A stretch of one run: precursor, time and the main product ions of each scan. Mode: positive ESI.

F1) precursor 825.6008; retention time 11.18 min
107.968	15
132.107	16
133.058	14
157.079	15
163.050	14
165.923	14
283.127	24
286.144	14
287.160	15
288.151	26
295.126	14
316.150	25
332.146	33
334.164	78
335.167	25
350.158	36
352.175	62
359.239	15
464.290	20
569.072	15
573.338	14
574.338	14
584.372	15
611.436	16
654.415	15
658.433	17
742.357	14
768.540	48
769.546	16
770.551	30
770.560	25
799.620	17
822.524	19
823.535	20
823.570	21
825.595	100

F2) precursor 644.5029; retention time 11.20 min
139.076	8
157.086	8
167.073	10
177.058	15
183.063	9
185.087	10
186.098	9
191.080	8
193.052	16
195.063	10
199.107	7
207.061	10
209.118	8
211.060	22
213.075	100
214.078	14
226.132	9
229.071	13
283.025	8
286.149	16
304.156	9
346.202	8
388.233	8
416.302	8
504.513	9
535.323	34
537.331	14
563.758	8
564.457	7
588.015	8
589.447	17
596.884	9
640.902	8
641.398	12
641.935	10
642.467	11

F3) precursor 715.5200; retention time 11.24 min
151.146	12
164.011	11
185.085	12
226.958	12
308.142	10
347.093	10
371.262	11
407.306	10
455.194	15
456.188	10
456.426	12
458.258	12
473.287	16
480.336	13
497.277	13
498.288	17
515.375	16
515.410	12
551.510	11
553.388	12
572.295	11
575.404	11
583.418	12
605.387	10
606.296	10
648.462	11
649.466	32
650.471	18
660.349	27
661.350	11
670.474	11
673.447	10
713.560	13
713.598	11
713.649	13
715.523	100

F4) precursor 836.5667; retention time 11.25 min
174.995	7
200.126	8
227.126	7
272.112	9
277.108	18
280.162	7
291.230	8
294.134	7
295.124	14
297.121	7
317.151	8
331.105	7
337.137	8
339.147	7
365.231	7
384.240	7
384.864	8
466.191	7
468.283	9
471.330	7
481.060	8
521.287	8
531.334	8
532.893	9
533.315	7
650.451	8
715.520	11
752.557	15
753.580	10
772.504	7
774.545	14
776.554	7
832.580	21
833.544	28
834.566	100
836.558	24

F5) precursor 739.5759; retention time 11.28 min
119.006	7
181.056	8
207.134	8
215.145	7
229.140	10
244.128	8
251.087	20
252.088	8
260.128	8
261.900	8
262.144	19
269.101	11
278.138	10
280.154	15
281.125	7
288.122	16
290.139	14
306.133	20
307.132	13
308.147	100
309.149	47
324.141	10
325.149	8
398.248	8
419.000	8
436.259	11
526.383	8
570.370	14
572.384	9
632.407	12
642.352	7
682.502	20
684.516	14
735.485	8
736.497	9
737.496	22

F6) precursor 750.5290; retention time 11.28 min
101.059	5
117.097	5
139.049	5
161.097	5
187.073	10
205.087	10
233.085	7
251.089	22
251.124	5
252.092	13
253.107	8
269.099	39
270.102	9
308.174	5
424.282	5
536.394	7
554.407	7
575.354	5
576.379	8
577.371	5
629.466	7
635.370	8
636.405	10
666.529	13
667.530	6
687.479	8
687.538	6
688.505	27
689.507	17
690.493	7
746.548	17
747.500	66
748.528	100
748.656	6
749.014	6
750.530	23

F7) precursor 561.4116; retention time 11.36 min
90.974	8
110.033	9
125.013	9
153.049	11
167.039	9
176.063	8
199.138	14
216.913	11
249.152	9
258.108	9
280.942	12
281.846	9
282.279	11
310.310	12
316.193	11
337.159	11
337.959	9
340.115	9
355.245	9
375.924	11
421.249	10
449.286	28
449.354	9
450.289	9
451.310	12
454.171	11
488.704	11
503.297	11
508.330	10
513.385	9
515.326	13
537.373	10
559.321	17
559.379	38
559.515	58
561.409	100

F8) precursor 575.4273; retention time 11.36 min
81.070	43
93.074	43
121.062	47
141.096	47
153.050	44
155.072	41
175.127	52
181.123	54
197.107	41
205.158	50
217.156	41
218.935	43
226.976	53
235.167	50
251.157	89
267.206	64
295.185	70
303.159	48
305.177	45
323.960	47
325.304	44
329.267	41
345.230	50
347.413	43
371.161	57
423.304	54
462.290	46
463.306	65
490.569	43
515.390	64
517.415	81
559.321	50
573.364	62
573.423	80
573.470	91
575.423	100

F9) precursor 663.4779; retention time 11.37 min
135.042	10
154.094	14
167.185	10
175.138	10
183.149	9
191.165	11
195.105	10
225.079	14
226.950	10
233.172	12
234.227	11
241.116	10
242.281	9
251.094	9
251.203	9
254.281	10
299.051	12
310.286	12
424.380	9
447.358	11
457.005	9
467.317	12
476.272	9
489.314	14
496.323	10
510.559	11
519.270	11
538.591	9
539.329	9
549.332	22
588.338	10
603.449	21
617.470	9
660.462	11
661.466	100
663.473	54

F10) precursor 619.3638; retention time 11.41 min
145.082	16
163.065	11
171.133	16
181.080	15
207.061	12
218.920	12
221.040	12
239.129	13
252.875	12
284.817	11
293.123	12
301.000	14
317.049	12
326.312	11
337.141	11
345.130	12
369.300	18
381.254	11
387.196	11
396.099	11
421.249	11
461.366	15
465.217	11
467.200	12
468.198	11
480.433	11
483.378	11
489.121	10
518.337	12
573.355	18
594.939	14
616.464	11
616.632	12
617.401	27
617.451	37
619.365	100

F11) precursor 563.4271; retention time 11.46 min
90.976	9
115.075	8
132.992	8
137.099	7
137.134	9
139.073	7
162.047	9
177.103	7
183.062	10
267.271	8
282.275	11
283.275	9
296.906	8
299.308	7
310.309	22
311.328	7
331.204	8
357.158	8
362.187	7
449.286	7
451.303	11
452.298	9
457.284	9
459.668	9
471.106	7
501.726	7
507.357	7
515.326	11
516.324	12
517.327	9
534.758	8
560.387	9
561.324	34
561.401	11
561.527	7
563.428	100

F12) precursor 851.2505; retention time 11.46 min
117.097	17
130.164	15
145.096	15
149.045	16
151.071	15
211.103	15
223.063	36
224.083	21
226.951	16
228.037	17
268.006	18
281.043	24
297.079	24
298.309	15
299.058	32
300.064	18
303.111	16
355.068	100
356.070	38
357.070	27
359.027	42
360.027	27
371.101	74
372.099	26
373.102	36
374.085	16
415.042	23
421.338	16
429.087	23
430.093	18
446.118	25
478.874	16
808.039	16
847.557	17
848.552	29
849.559	39

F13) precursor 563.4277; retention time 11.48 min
97.072	4
107.965	4
158.963	7
169.049	6
176.070	6
213.115	5
225.141	5
243.276	5
258.946	5
281.296	6
282.278	14
283.276	6
290.224	6
299.305	5
310.308	13
311.179	4
311.344	5
346.783	5
361.133	6
371.167	4
372.152	4
429.300	5
451.299	8
457.276	4
504.282	4
505.336	4
515.318	11
516.329	5
517.184	4
559.368	5
560.372	6
560.518	6
561.324	15
561.411	13
561.534	6
563.428	100

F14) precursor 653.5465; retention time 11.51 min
119.104	8
161.058	6
163.111	9
164.110	8
165.134	8
182.051	6
190.124	13
192.137	19
193.092	8
218.111	9
218.917	7
219.121	7
225.075	9
231.092	8
236.125	24
253.857	8
262.115	7
262.144	8
264.123	100
265.130	34
280.119	7
282.131	17
312.058	7
322.143	8
346.869	8
380.301	7
388.227	7
415.983	7
416.235	10
421.234	7
432.238	21
434.250	26
544.361	29
546.376	37
620.907	11
650.432	9

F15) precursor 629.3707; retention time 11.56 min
203.050	13
216.927	8
218.920	8
226.951	8
231.157	9
254.121	8
261.128	8
283.074	8
285.175	8
311.290	9
321.171	9
329.103	8
338.956	8
348.275	8
350.185	8
361.064	11
365.022	9
369.892	9
371.151	8
417.360	8
427.309	10
433.126	7
491.131	7
491.294	7
496.990	7
501.311	7
548.986	9
554.359	8
582.454	8
590.373	8
597.514	7
606.479	10
609.405	7
613.524	8
626.328	7
629.370	100

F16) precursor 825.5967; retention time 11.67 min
115.075	12
132.985	14
154.986	12
157.099	14
157.120	12
166.102	12
185.072	13
200.118	14
206.893	24
217.122	14
247.064	13
296.177	12
304.161	16
304.202	13
331.247	15
343.198	13
345.213	77
346.215	20
387.197	12
388.247	39
389.205	19
389.247	21
422.957	13
436.880	15
471.910	12
483.034	14
486.370	15
520.354	14
593.422	15
653.460	14
653.607	14
654.436	21
791.552	14
814.564	12
823.562	15
825.596	100

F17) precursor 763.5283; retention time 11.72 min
101.105	10
117.090	15
171.135	12
173.115	12
184.072	11
185.997	9
186.131	17
216.106	10
221.081	9
229.137	14
251.271	11
255.232	11
264.186	13
265.162	9
281.141	9
292.180	9
311.224	13
327.123	9
343.201	9
389.248	9
414.276	11
428.308	9
475.278	11
493.288	10
496.353	13
499.373	15
573.484	9
578.169	11
595.345	9
619.483	11
650.412	13
651.424	12
701.703	11
744.827	13
761.516	30
763.531	100

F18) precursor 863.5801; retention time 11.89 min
107.083	10
127.147	13
142.073	12
190.967	9
213.042	8
216.138	9
223.060	9
234.172	17
247.097	10
273.212	9
288.191	8
293.003	9
293.116	10
294.185	12
309.106	9
311.114	14
322.205	9
336.225	12
355.154	8
369.132	12
371.151	8
389.257	8
391.302	8
556.868	9
631.000	8
662.370	9
679.460	11
736.247	9
757.603	8
793.502	8
804.589	9
859.595	11
860.597	16
860.817	8
861.565	19
863.586	100

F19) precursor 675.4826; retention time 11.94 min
86.094	22
133.083	24
134.087	24
156.987	19
195.099	24
238.180	45
242.105	19
248.165	20
284.213	19
290.132	24
322.252	23
337.232	24
359.224	22
368.235	34
371.159	19
389.299	20
409.271	19
437.116	22
441.270	20
450.285	20
467.199	21
487.263	21
564.357	20
573.342	20
592.495	19
593.519	20
604.348	19
604.421	23
614.465	39
615.561	20
641.919	22
657.989	47
671.541	20
671.953	24
673.577	19
675.486	100

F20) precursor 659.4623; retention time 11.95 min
122.136	14
158.962	19
226.949	13
234.148	13
234.172	14
237.144	11
244.847	12
251.010	12
259.054	15
279.152	15
285.811	13
298.968	13
302.059	11
341.278	11
356.982	11
357.136	12
391.778	11
423.255	16
433.230	15
459.264	13
467.321	12
472.246	11
477.583	11
488.299	16
491.283	16
495.278	12
514.304	11
532.463	13
538.586	12
545.347	13
559.495	14
584.501	12
619.454	12
622.421	12
657.337	12
659.463	100

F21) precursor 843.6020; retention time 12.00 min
93.952	10
117.090	10
118.097	8
143.027	10
189.156	10
200.121	9
203.133	7
226.972	7
243.117	8
261.163	6
278.215	8
299.050	7
299.982	11
352.891	7
425.223	7
429.283	7
466.216	8
516.306	10
522.967	8
537.344	7
547.390	9
576.372	7
608.439	7
662.211	9
692.549	7
701.429	7
751.596	7
757.575	9
761.601	10
762.599	8
777.546	7
777.634	7
783.600	9
785.609	7
837.327	7
843.604	100

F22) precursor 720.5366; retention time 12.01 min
83.059	11
95.926	11
167.092	11
221.111	11
222.155	12
233.175	15
234.153	11
258.165	13
261.154	11
280.158	13
335.255	11
342.189	11
352.898	13
371.174	11
393.215	12
403.211	11
410.259	14
418.779	11
437.298	11
452.306	17
452.789	11
453.301	22
455.301	11
496.300	13
497.287	14
500.062	11
519.246	14
536.469	11
564.413	13
565.431	15
577.511	22
581.471	11
608.416	21
633.544	11
663.435	12
720.538	100

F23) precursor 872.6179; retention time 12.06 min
157.124	16
200.118	17
206.981	16
226.955	15
233.112	13
235.998	13
272.165	12
298.020	15
302.218	15
336.233	13
369.197	14
420.193	27
425.212	12
445.271	14
477.166	13
503.309	15
509.298	12
532.320	14
542.764	13
633.945	15
644.424	16
647.552	12
706.505	14
714.299	14
732.558	12
755.052	23
760.499	20
766.517	12
792.015	16
812.586	13
815.562	16
869.570	13
870.087	14
870.611	44
870.920	15
872.618	100

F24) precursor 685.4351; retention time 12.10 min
103.095	16
166.920	17
172.031	18
184.899	18
191.994	17
195.060	18
215.169	15
218.922	16
220.964	14
226.949	15
230.989	13
233.169	15
280.030	16
286.978	15
311.011	18
344.197	15
357.147	16
385.235	18
413.339	16
419.277	17
429.276	17
440.151	15
446.434	17
447.304	14
451.966	23
466.960	17
539.841	18
570.371	15
614.482	16
640.519	21
655.412	13
667.529	18
676.764	14
682.943	16
683.430	56
685.435	100

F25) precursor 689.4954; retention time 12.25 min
87.049	4
107.087	4
131.068	4
158.962	3
162.038	4
186.128	4
217.098	4
226.952	4
228.954	3
233.099	3
242.071	4
242.281	4
258.070	3
275.164	3
295.131	3
357.147	5
359.141	4
415.106	4
465.235	8
466.277	3
467.262	7
478.222	4
577.114	3
577.372	11
578.371	14
584.391	4
597.948	3
629.482	3
645.873	4
686.105	4
686.431	7
686.483	4
687.277	3
687.455	7
687.506	4
689.497	100

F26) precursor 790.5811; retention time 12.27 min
107.087	8
125.129	12
130.155	11
197.112	8
200.120	10
210.056	9
218.918	9
218.950	10
226.951	8
261.167	9
287.194	9
305.024	8
311.148	7
313.305	8
349.180	8
352.220	8
367.214	12
376.163	9
394.190	7
404.935	8
408.203	7
437.183	9
467.192	8
506.321	8
518.342	11
532.298	8
548.308	16
618.441	10
663.262	10
677.450	8
678.450	12
724.964	8
729.518	8
756.505	9
787.576	18
790.580	100

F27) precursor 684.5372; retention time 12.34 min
113.132	32
118.930	38
128.151	37
149.059	100
167.144	32
177.055	43
204.139	32
221.141	33
226.952	70
239.058	44
242.281	33
257.069	92
258.066	36
269.136	32
276.934	34
287.183	32
297.128	35
313.124	80
325.185	36
330.978	36
337.100	32
369.190	43
371.163	40
411.227	41
425.254	44
442.987	36
479.152	39
487.951	34
499.267	36
526.346	45
594.903	36
614.446	34
665.454	39
681.581	39
682.459	38
682.584	46

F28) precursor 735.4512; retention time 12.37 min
90.976	9
115.085	10
122.979	13
127.037	9
144.018	10
164.002	9
174.008	8
216.936	11
228.948	14
233.169	13
242.281	9
254.918	12
287.958	9
326.221	11
333.003	8
336.185	12
345.122	8
352.171	11
378.023	11
388.229	10
414.948	9
427.868	10
434.990	9
467.303	12
495.348	8
524.314	8
575.338	11
597.432	11
620.899	11
653.005	11
663.471	8
714.537	8
729.413	8
733.544	17
733.587	11
735.451	100

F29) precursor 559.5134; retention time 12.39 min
90.979	14
186.996	12
190.967	12
192.947	10
216.922	15
226.957	9
229.161	10
243.160	10
253.080	10
268.995	10
283.262	14
296.316	10
297.100	10
299.962	10
301.220	12
334.150	10
336.932	13
343.230	11
358.996	12
361.196	13
371.154	14
372.147	9
373.779	9
375.021	9
384.984	11
393.207	10
399.247	12
423.973	11
425.133	20
445.253	11
472.322	10
473.346	11
515.314	11
536.353	13
536.855	12
559.514	100

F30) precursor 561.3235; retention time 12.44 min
158.963	14
162.045	11
162.996	15
176.066	16
183.054	14
190.051	14
209.106	14
211.088	15
212.100	16
213.112	16
218.050	13
226.956	15
231.992	13
263.275	13
272.975	16
274.099	13
286.910	13
324.898	14
326.297	12
327.019	12
333.217	11
341.156	11
430.664	12
457.265	12
461.904	13
471.204	12
491.347	15
502.804	14
503.053	11
503.370	12
515.317	17
543.157	14
559.188	13
559.379	45
559.512	68
561.323	100

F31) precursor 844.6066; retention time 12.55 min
99.080	27
178.117	25
186.128	23
200.115	20
206.141	19
233.175	23
258.171	25
281.101	24
305.155	20
311.726	27
323.148	19
370.906	22
403.942	19
405.330	27
436.982	20
437.194	25
475.273	27
555.040	26
560.952	22
562.054	21
563.237	26
575.122	21
649.469	22
693.161	20
762.619	31
767.522	24
772.548	20
773.570	19
777.577	22
783.587	45
784.585	58
785.832	19
786.584	19
841.603	28
842.587	26
844.610	100

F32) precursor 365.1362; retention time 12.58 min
90.979	97
91.057	47
142.080	46
142.180	51
157.079	58
158.961	47
183.183	61
184.170	64
184.191	29
194.159	78
219.138	38
223.099	63
245.831	35
255.058	55
259.301	38
324.330	45
333.178	53
344.983	33
348.173	40
349.315	100
363.210	48

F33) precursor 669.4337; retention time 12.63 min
96.134	14
117.090	11
133.090	14
157.081	13
162.993	14
163.039	12
197.117	12
203.124	13
206.135	15
214.117	13
216.917	14
226.952	24
239.052	13
241.073	13
258.929	15
297.131	13
369.204	17
379.822	14
431.179	12
434.849	14
448.013	12
465.212	12
467.194	14
481.404	13
529.278	12
530.999	11
572.484	11
576.401	11
602.964	12
604.204	13
648.137	13
648.780	21
666.592	11
667.492	12
667.588	13
669.437	100

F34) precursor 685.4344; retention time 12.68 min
169.201	26
176.009	29
177.116	31
181.953	26
190.051	27
194.092	33
223.013	25
241.062	50
242.074	27
270.946	28
283.255	25
312.305	29
313.980	26
331.213	27
335.107	29
336.199	33
358.229	24
416.245	29
429.271	32
447.328	24
465.242	57
467.217	24
484.834	28
498.720	26
554.867	29
562.380	25
573.413	24
577.372	68
620.378	33
627.250	26
656.296	30
682.387	26
683.430	100
683.526	37
683.581	40
685.442	88

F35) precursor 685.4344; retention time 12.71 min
117.092	16
150.063	22
157.119	18
158.970	15
186.128	16
200.957	21
214.158	20
223.060	17
226.946	22
239.050	17
241.069	32
242.083	14
243.939	16
250.972	19
255.168	17
261.180	16
270.971	14
295.110	18
298.027	15
381.059	16
400.251	19
465.242	15
528.392	18
550.311	16
559.353	18
577.379	16
578.368	17
610.422	14
614.574	15
616.562	17
633.444	16
681.519	16
682.402	18
683.436	51
683.552	30
685.430	100

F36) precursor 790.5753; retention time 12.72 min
101.131	9
115.073	8
162.823	7
175.949	7
217.083	7
218.919	7
226.940	7
233.187	7
237.101	7
249.111	7
255.162	8
279.084	20
297.094	7
318.214	6
334.125	7
365.106	7
369.235	7
381.956	7
383.216	7
383.963	7
453.005	7
466.302	7
476.332	8
497.013	8
528.474	7
535.369	7
549.406	7
599.879	6
625.057	8
673.447	6
679.507	7
714.319	8
786.577	28
787.588	43
788.599	13
790.573	100

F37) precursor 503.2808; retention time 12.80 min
58.923	15
134.998	14
140.969	15
161.023	17
165.186	12
176.063	12
183.062	11
184.888	11
191.025	16
209.080	14
215.125	15
233.039	14
241.039	11
252.120	12
253.875	13
254.207	12
255.232	13
261.122	12
319.127	16
323.763	14
332.137	11
359.205	14
365.133	12
368.987	13
373.299	13
387.161	11
397.980	14
399.275	11
416.801	15
435.219	11
457.276	29
458.268	21
459.277	12
475.283	13
501.375	19
503.285	100

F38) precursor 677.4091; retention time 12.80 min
165.051	14
176.028	11
177.108	14
193.083	13
199.253	12
215.032	12
216.922	12
226.967	21
265.098	13
281.005	13
290.959	14
320.969	16
322.177	13
336.925	15
337.959	14
405.007	13
409.262	14
429.304	14
434.283	14
461.008	13
475.270	13
482.155	13
500.378	11
505.321	12
523.205	16
532.852	12
537.410	13
541.690	17
545.342	13
590.307	14
592.352	16
595.365	13
602.590	12
611.248	13
663.460	19
677.408	100

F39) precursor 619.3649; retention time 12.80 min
135.004	13
158.055	12
158.966	12
161.038	15
184.885	12
193.094	11
203.150	13
217.836	12
225.132	12
226.102	12
226.964	12
242.953	11
280.013	12
309.215	12
338.346	14
354.870	14
361.045	12
413.294	11
425.134	13
426.997	14
435.210	12
449.206	11
466.788	12
482.326	16
485.001	12
495.247	13
505.337	12
508.383	12
573.362	13
574.347	12
594.419	13
616.130	20
616.380	11
616.576	16
617.475	42
619.365	100

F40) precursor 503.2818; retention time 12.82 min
132.987	11
135.077	9
162.049	9
162.996	8
168.075	12
174.943	10
176.067	9
185.924	13
198.087	8
210.814	9
216.919	21
217.042	9
231.070	11
231.094	8
241.017	8
252.879	8
253.153	9
273.172	8
288.360	11
301.210	9
312.032	8
320.217	9
344.196	9
368.987	9
369.117	11
371.155	13
389.177	10
399.228	9
406.428	10
438.239	10
457.276	19
458.278	10
501.330	13
501.370	16
501.427	12
503.281	100

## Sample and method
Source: Pseudomonas aeruginosa
Acquired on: maXis
Preparation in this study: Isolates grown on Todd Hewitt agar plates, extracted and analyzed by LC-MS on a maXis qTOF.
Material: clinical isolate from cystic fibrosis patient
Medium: Todd Hewitt agar
Study: CF Strains Todd Hewitt Agar
Tags: Cystic fibrosis, bacterial isolates
MassIVE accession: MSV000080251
